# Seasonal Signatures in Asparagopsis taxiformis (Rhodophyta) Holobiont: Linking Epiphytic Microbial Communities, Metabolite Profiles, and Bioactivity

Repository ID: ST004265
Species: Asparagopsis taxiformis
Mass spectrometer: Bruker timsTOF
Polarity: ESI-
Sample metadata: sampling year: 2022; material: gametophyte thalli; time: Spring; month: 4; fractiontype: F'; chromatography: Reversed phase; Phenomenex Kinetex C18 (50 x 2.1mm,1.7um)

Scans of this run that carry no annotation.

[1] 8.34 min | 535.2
126.9;999
473.4;21

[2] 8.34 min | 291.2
236.9;999

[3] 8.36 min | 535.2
126.9;999
473.4;39
474.4;40

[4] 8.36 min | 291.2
177.6;214
291.2;999

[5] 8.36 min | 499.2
126.9;999

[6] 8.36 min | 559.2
126.9;999
253.2;31

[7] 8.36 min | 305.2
145.1;206
219.1;999
220.1;191
289.2;764
290.2;321
305.2;880

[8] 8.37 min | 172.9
131.0;999

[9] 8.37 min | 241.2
223.1;223
241.2;999

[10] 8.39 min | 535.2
126.9;999
473.4;31
474.4;22

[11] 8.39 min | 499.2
126.9;999
371.3;51

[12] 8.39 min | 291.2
220.1;999

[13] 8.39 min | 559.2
126.9;999

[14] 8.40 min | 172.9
136.9;866
154.9;999

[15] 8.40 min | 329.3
311.3;99
313.3;36
329.3;999

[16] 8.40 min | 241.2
222.1;110
241.2;262
241.2;999

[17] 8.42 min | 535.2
126.9;999
473.4;27
473.4;23

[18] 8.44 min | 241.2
223.2;27
241.2;999

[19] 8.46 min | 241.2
241.2;999

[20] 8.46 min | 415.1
126.9;999
337.2;463
369.3;589

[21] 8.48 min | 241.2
241.2;999

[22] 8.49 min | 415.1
126.9;999

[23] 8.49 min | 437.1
437.3;999

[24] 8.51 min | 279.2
279.2;999

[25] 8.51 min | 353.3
317.7;58
335.3;108
353.3;999

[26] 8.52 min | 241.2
241.2;999

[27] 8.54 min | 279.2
279.2;999

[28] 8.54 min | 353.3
335.3;136
353.3;999

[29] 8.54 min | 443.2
113.0;554
311.2;594
365.2;999

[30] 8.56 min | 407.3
303.2;128
389.3;999
390.3;480
407.3;243
